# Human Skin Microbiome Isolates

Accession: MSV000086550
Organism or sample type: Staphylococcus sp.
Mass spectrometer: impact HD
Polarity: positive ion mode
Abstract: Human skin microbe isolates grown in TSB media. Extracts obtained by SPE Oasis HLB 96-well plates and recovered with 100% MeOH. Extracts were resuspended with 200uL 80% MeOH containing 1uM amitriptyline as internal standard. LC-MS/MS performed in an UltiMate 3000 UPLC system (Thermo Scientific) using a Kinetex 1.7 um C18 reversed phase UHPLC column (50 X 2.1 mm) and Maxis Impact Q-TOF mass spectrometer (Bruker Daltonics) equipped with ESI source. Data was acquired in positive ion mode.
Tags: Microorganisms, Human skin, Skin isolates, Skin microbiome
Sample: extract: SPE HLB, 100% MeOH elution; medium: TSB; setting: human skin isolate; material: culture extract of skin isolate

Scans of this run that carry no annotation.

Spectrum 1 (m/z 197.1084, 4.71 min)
197.1076:265 195.0936:60 180.0777:79 169.1111:229 155.0503:74 154.0492:999 153.0414:329 152.0818:65 141.1121:134 137.0452:72 135.0637:61 125.0871:74 124.0842:443 119.0193:54 105.0017:73 100.0450:116 98.9427:64 98.0289:851 91.0221:165 77.0054:75 72.0458:185 70.0294:317

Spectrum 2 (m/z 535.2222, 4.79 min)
533.3842:72 533.3369:58 532.3640:101 480.1946:76 479.1939:356 463.1725:78 462.1877:292 461.1824:999 444.1752:64 443.1745:147 441.1745:48 424.1715:45 423.1638:165 405.1541:206 387.1413:63 263.1259:64 240.1169:53 217.1135:56 169.1103:123 130.9764:49 129.0752:138 70.0298:103

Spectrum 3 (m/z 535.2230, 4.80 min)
533.3763:202 480.2017:109 479.1907:187 462.1864:259 461.1857:999 444.1752:137 443.1699:267 441.1777:99 423.1693:100 406.1638:101 405.1530:157 385.1467:162 367.1385:272 349.1222:96 287.1734:126 263.1232:160 226.1381:147 169.1101:110 148.9862:111 130.9748:108 129.0755:130 84.0469:112

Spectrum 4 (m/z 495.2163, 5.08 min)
495.2154:999 480.2226:29 478.2173:63 476.1964:31 475.2010:42 440.1544:69 439.1513:146 437.1839:31 422.1489:26 419.1666:49 407.1708:42 373.1788:46 268.1581:25 211.0606:173 195.0637:30 172.0436:25 166.9970:31 130.9765:26 121.0738:27 107.0064:31 106.0059:46 105.0031:716

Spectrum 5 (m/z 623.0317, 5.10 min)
623.0312:723 558.0141:350 541.0061:94 540.0034:999 477.9854:384 475.9893:257 457.9777:67 455.9820:210 415.9649:138 413.9699:169 395.9597:49 393.9632:253 353.9460:51 351.9501:93 331.9427:154 329.9469:42 291.9260:53 290.9153:54 289.9294:77 287.9328:56 269.9224:44 125.9637:44

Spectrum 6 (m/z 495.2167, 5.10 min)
495.2163:999 478.2130:37 475.1981:41 440.1534:67 439.1573:99 419.1681:76 373.1748:35 345.1974:31 345.1226:30 318.1311:32 212.0692:30 211.0604:183 195.0632:44 177.0731:32 172.9959:31 154.9934:34 148.9874:45 143.0160:34 130.9728:59 106.0066:60 105.0031:772

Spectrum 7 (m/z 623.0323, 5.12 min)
623.0322:744 558.0155:339 541.0055:93 540.0041:999 477.9850:409 475.9893:245 457.9787:75 455.9831:201 415.9666:159 413.9708:159 395.9594:51 393.9637:257 373.9568:58 353.9457:55 351.9504:104 331.9433:138 329.9481:49 291.9260:61 290.9145:53 289.9309:83 287.9355:51 269.9240:48

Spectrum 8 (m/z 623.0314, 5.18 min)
623.0314:796 558.0147:329 541.0038:89 540.0034:999 477.9850:398 475.9899:225 457.9787:76 455.9821:201 415.9670:147 413.9700:156 393.9632:243 373.9563:44 353.9458:51 351.9504:101 349.9549:42 331.9432:140 291.9250:50 290.9151:49 289.9298:73 287.9342:44 269.9230:49 125.9633:42

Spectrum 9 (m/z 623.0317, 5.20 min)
623.0312:788 558.0147:347 541.0063:103 540.0036:999 478.9829:39 477.9842:389 475.9898:245 457.9779:71 455.9814:200 415.9665:136 413.9694:170 395.9581:43 393.9629:270 373.9559:47 353.9460:47 351.9507:88 333.9392:41 331.9436:142 291.9263:49 290.9148:51 289.9301:83 269.9232:52

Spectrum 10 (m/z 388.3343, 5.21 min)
388.3336:115 284.2525:189 283.2491:999 150.0854:45 133.0793:44 132.0749:724 114.0623:95 88.0418:35

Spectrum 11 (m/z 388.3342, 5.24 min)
388.3345:87 284.2534:290 283.2493:999 150.0879:77 133.0802:65 132.0749:842 114.0624:125 88.0422:52

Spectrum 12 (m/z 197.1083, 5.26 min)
197.1077:297 195.0918:47 180.0822:45 169.1086:101 154.0493:999 153.0421:122 152.0847:84 149.0805:84 141.1118:122 137.0445:80 134.0714:39 126.0517:54 125.0401:44 124.0847:307 111.9983:66 100.0452:70 98.0285:554 72.0452:80 70.0295:434

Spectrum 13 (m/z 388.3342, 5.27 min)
388.3335:175 284.2549:248 283.2501:999 225.0252:74 223.0431:38 167.0016:31 150.0872:69 148.9870:40 133.0785:55 132.0749:753 130.9741:45 115.0657:35 114.0634:82 88.0427:35 70.0300:33

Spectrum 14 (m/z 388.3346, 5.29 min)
388.3351:125 299.0541:135 284.2515:231 283.2485:999 227.0154:47 226.0234:31 225.0254:241 223.0459:111 208.0161:35 207.0123:71 150.0893:70 149.0204:34 132.0744:605 130.9755:34 114.0619:47

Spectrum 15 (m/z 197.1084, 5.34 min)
197.1072:204 169.1097:361 155.0513:103 154.0488:999 153.0428:82 141.1116:95 137.0420:65 126.0502:102 124.0847:574 99.0618:61 98.9445:52 98.0287:571 72.0463:96 70.0296:544

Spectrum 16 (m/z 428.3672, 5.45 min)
428.3679:51 325.3168:38 324.3149:157 310.2714:227 309.2669:999 83.0521:31

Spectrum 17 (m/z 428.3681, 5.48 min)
428.3666:77 325.3201:32 324.3131:105 311.2752:36 310.2709:310 309.2675:999 95.0555:36

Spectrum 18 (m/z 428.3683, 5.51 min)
428.3634:73 324.3147:167 311.2806:114 310.2712:289 309.2668:999

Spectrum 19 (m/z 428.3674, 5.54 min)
428.3673:92 324.3138:77 311.2803:79 310.2694:230 309.2677:999 123.0869:51 109.0727:39 99.0149:57 95.0557:48

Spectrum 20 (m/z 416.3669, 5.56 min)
416.3654:73 298.2699:309 297.2666:999 284.2525:232 283.2500:885

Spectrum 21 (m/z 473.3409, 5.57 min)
473.3415:999 365.1737:26 307.0980:37 251.0325:57 148.9847:23 129.0767:29

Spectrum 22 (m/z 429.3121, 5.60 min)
429.3122:999 324.3203:51 311.2867:125 309.2676:224 166.9583:48 129.0756:51

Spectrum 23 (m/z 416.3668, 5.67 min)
416.3660:193 312.2863:299 311.2822:999 283.2495:47 251.0300:42 150.0876:61 133.0771:68 132.0750:802 114.0625:86 88.0437:40

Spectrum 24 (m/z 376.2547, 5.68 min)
376.2540:190 313.2886:33 312.2891:60 249.1461:62 230.1373:49 185.1109:117 171.0954:40 160.0970:88 159.0940:390 157.0794:50 146.0783:111 145.0762:999 131.0588:101 129.0437:30 119.0574:393 117.0409:163 86.0266:201

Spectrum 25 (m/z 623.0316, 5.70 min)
623.0315:773 558.0147:328 541.0032:97 540.0038:999 477.9846:360 475.9896:229 457.9783:55 455.9821:189 415.9652:145 413.9700:156 395.9589:48 393.9630:240 373.9561:45 353.9470:45 351.9507:80 331.9431:139 329.9466:43 290.9148:44 289.9302:69 287.9341:46 269.9223:48 125.9642:44

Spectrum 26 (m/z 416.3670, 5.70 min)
416.3661:175 312.2875:253 311.2834:999 297.2652:30 251.0312:37 150.0868:68 133.0781:73 132.0752:712 114.0626:115 88.0427:39

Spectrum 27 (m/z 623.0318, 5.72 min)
623.0311:888 558.0140:310 541.0052:88 540.0035:999 477.9844:374 475.9894:235 457.9763:64 455.9824:193 415.9663:154 413.9712:144 395.9575:44 393.9628:235 353.9471:45 351.9507:93 333.9395:50 331.9427:126 329.9471:43 291.9273:40 290.9144:45 289.9303:69 287.9334:40 269.9209:47

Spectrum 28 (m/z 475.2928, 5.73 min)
419.2287:38 364.1663:156 363.1639:586 308.1014:194 307.0974:841 252.0356:152 251.0309:999

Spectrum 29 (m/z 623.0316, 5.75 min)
623.0315:820 620.4410:51 558.0142:344 541.0060:91 540.0039:999 477.9859:379 475.9891:246 457.9765:55 455.9826:207 415.9667:140 413.9695:144 395.9576:48 393.9630:214 373.9536:43 353.9467:47 351.9512:94 331.9432:131 291.9244:49 290.9141:42 289.9302:83 287.9350:50 125.9643:41

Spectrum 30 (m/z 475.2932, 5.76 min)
364.1670:112 363.1618:502 311.2787:35 308.1013:202 307.0977:822 252.0359:223 251.0309:999 245.0467:43 195.0640:50 105.0022:65

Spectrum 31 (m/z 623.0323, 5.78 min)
623.0316:743 558.0153:312 541.0060:85 540.0035:999 477.9847:394 475.9898:217 457.9773:73 455.9826:192 415.9658:142 413.9699:137 395.9599:42 393.9643:235 353.9473:54 352.9358:38 351.9503:94 333.9380:41 331.9433:123 291.9254:42 290.9146:40 289.9294:79 287.9355:43 269.9236:46

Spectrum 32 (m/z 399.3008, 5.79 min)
399.2999:999 298.3363:73 283.2502:139 95.0524:44

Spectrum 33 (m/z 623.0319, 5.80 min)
623.0316:832 558.0156:333 541.0060:94 540.0038:999 477.9849:382 475.9889:223 457.9786:64 455.9817:212 415.9650:143 413.9702:147 395.9592:43 393.9630:256 373.9560:42 353.9474:44 351.9506:80 331.9430:113 329.9478:43 309.9397:42 290.9141:51 289.9308:84 287.9341:48 269.9236:42

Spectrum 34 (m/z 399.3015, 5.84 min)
399.3004:999 397.1738:30 340.3425:29 311.2849:132 297.2635:39 283.2490:84 84.0482:35

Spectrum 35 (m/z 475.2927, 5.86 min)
419.2304:31 364.1668:164 363.1631:624 308.1009:165 307.0977:867 252.0348:157 251.0311:999

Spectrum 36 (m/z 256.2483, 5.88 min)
256.2484:999 172.1406:25 144.1118:41 142.0540:22 130.0957:38 121.0768:31 116.0762:48 102.0606:124 88.0431:150 69.0354:27

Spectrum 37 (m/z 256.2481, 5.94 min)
256.2469:999 130.9739:25 130.0963:26 121.0732:27 116.0756:26 102.0592:115 88.0434:135 85.0313:25 74.0255:52 69.0354:29

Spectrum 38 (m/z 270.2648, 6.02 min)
270.2636:999 214.1965:43 130.0979:45 102.0601:116 97.0330:47 88.0433:90

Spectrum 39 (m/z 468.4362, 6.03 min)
468.4365:398 412.3681:31 370.3473:31 369.3468:277 368.3441:999 328.3103:144 312.2839:128 311.2831:681 128.0782:37 123.0881:49 102.0608:154

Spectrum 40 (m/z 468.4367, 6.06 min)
468.4382:310 412.3719:31 370.3532:50 369.3441:275 368.3438:999 329.3120:42 328.3093:152 312.2884:157 311.2836:539 184.1464:34 128.0779:41 102.0613:129 84.0468:54

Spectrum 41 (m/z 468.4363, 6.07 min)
468.4376:455 369.3449:487 368.3442:999 328.3108:134 325.1779:48 312.2877:50 311.2831:746 102.0605:148 84.0495:54

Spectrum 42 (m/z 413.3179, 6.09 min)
413.3177:840 313.2899:67 312.2828:193 311.2816:999 119.0557:52

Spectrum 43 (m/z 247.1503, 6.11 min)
165.0890:105 154.0498:174 153.0409:54 148.0611:286 124.0591:999 120.0523:292 107.0304:74 105.0405:71 98.0281:113 83.0264:63

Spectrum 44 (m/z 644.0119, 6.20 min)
642.4159:122 641.5947:79 641.4105:337 640.5895:226 312.2871:57 311.2834:172 284.2517:121 283.2494:999 255.2162:215 155.0567:43 133.0601:39

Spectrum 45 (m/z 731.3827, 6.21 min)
731.3833:999 716.3868:22 715.3816:27 714.3826:78 676.3214:26 675.3204:53 659.3323:7 658.3151:11 537.2954:7 522.2956:11 521.3069:19 520.2984:76 518.2885:9 513.1943:6 511.1835:9 505.2641:8 504.2679:11 481.2399:11 464.2355:8 211.0614:39 195.0628:26 194.9820:23

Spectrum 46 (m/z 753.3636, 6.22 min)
753.3655:999 751.5113:57 579.5390:48 558.2914:43 453.3887:61 263.1245:45 237.0962:46 198.9521:50

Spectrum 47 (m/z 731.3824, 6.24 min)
731.3809:999 715.3859:37 714.3753:88 677.3456:17 676.3341:26 675.3192:37 560.4788:17 538.4839:24 520.2924:68 519.2599:20 511.2003:17 464.2368:19 211.0614:32 194.9824:42

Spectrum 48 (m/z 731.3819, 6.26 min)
731.3805:999 715.3790:35 714.3738:56 676.3328:35 675.3152:54 520.3009:98 519.2579:30 211.0601:48 194.9832:90

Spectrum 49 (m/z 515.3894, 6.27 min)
515.3879:999 513.5045:41 512.5005:93 284.2508:45 283.2492:200 283.0961:42 257.2550:119 256.2501:214

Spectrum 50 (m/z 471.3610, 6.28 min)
471.3627:999 469.4756:40 469.3126:121 469.2007:125 468.4812:45 368.3438:37 363.1636:137 307.0996:120 251.0337:195

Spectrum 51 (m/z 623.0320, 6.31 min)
623.0320:770 558.0152:347 541.0066:90 540.0046:999 477.9846:392 475.9892:229 457.9798:60 455.9821:215 415.9662:145 413.9698:150 395.9581:45 393.9631:226 373.9554:50 353.9450:51 351.9516:96 331.9438:127 329.9489:44 291.9266:44 290.9131:51 289.9313:78 287.9355:43 269.9225:48

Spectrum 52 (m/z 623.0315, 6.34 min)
623.0318:713 558.0144:317 541.0068:96 540.0037:999 477.9851:388 475.9892:218 457.9789:59 455.9825:193 415.9645:143 413.9710:133 395.9591:45 393.9634:234 373.9564:45 353.9442:51 351.9503:81 333.9385:49 331.9429:127 329.9499:48 291.9266:52 290.9159:44 289.9304:68 269.9231:71

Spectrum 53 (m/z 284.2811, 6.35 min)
284.2817:999 247.2251:42 172.1441:40 158.1313:36 109.0705:77 102.0601:144 83.0518:39

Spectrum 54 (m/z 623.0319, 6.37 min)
623.0315:778 558.0151:350 541.0057:89 540.0040:999 477.9849:379 475.9897:269 457.9784:79 455.9825:222 415.9660:139 413.9697:166 393.9640:266 373.9549:43 353.9448:52 351.9500:78 331.9433:124 329.9469:39 291.9254:39 290.9144:51 289.9292:80 287.9335:49 269.9228:61 125.9639:43

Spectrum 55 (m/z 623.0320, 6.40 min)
623.0319:806 558.0142:310 541.0071:79 540.0035:999 477.9845:390 475.9889:257 457.9779:66 455.9837:198 415.9668:141 413.9706:142 393.9633:248 373.9557:45 353.9456:59 351.9502:93 333.9405:46 331.9439:131 329.9478:45 311.9361:41 289.9313:85 287.9344:54 269.9233:58 125.9645:51

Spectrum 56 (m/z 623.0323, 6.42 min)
623.0313:828 558.0149:358 541.0080:99 540.0032:999 478.9789:49 477.9846:391 475.9896:259 457.9767:77 455.9828:237 415.9658:164 413.9693:170 395.9600:48 393.9632:260 373.9548:47 353.9469:49 351.9499:110 331.9431:142 291.9252:51 290.9136:48 289.9302:76 287.9360:50 269.9221:49

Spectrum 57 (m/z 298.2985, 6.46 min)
298.2967:999 280.2872:58 130.0967:42 116.0778:60 102.0611:114

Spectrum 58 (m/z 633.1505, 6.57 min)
633.1498:999 431.0833:66 374.0885:43 373.0906:53 361.0194:94 358.0599:126 357.0565:387 356.0629:83 355.0609:191 301.0481:169 300.0499:134 299.0508:121 286.9982:88 285.9975:61 284.9976:103 281.0366:42 268.9817:48 227.0245:64 225.0434:89 224.0479:109 223.0456:144 194.9826:63

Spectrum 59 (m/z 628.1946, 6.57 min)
625.0417:81 429.0841:85 371.0931:142 361.0173:110 359.0215:270 357.0583:212 356.0595:409 355.0594:999 341.0052:88 301.0481:127 300.0521:109 299.0478:584 286.9950:101 285.9958:202 284.9959:575 281.0362:197 266.9848:174 225.0246:354 224.0449:148 223.0462:538 167.0331:162 73.0113:99

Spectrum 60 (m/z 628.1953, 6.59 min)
625.0417:102 429.0880:58 371.0958:91 360.0194:99 359.0196:255 357.0571:140 356.0612:365 355.0590:999 301.0462:88 300.0499:172 299.0487:450 286.9962:68 285.9976:94 284.9967:402 281.0395:67 266.9843:89 225.0270:256 224.0468:86 223.0454:368 207.0152:65 149.0208:78 73.0117:86

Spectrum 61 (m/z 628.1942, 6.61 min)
625.0388:193 373.0857:113 371.0917:122 360.0159:100 359.0157:213 357.0592:336 356.0623:334 355.0591:999 341.0093:81 303.0067:91 300.0492:175 299.0511:602 286.9944:127 285.9958:227 284.9975:574 281.0402:131 266.9848:178 225.0252:371 224.0441:186 223.0455:626 149.0212:97 73.0111:167

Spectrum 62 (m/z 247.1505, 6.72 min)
189.0925:40 165.0898:96 154.0483:38 148.0620:295 125.0606:67 124.0592:999 120.0532:199 107.0291:126 103.0257:51 98.0278:88 83.0276:39 70.0287:32

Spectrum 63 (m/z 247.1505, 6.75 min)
165.0889:49 154.0484:139 149.0630:41 148.0624:175 124.0586:999 120.0538:79 107.0307:84 103.0241:35 98.0271:40 83.0239:31
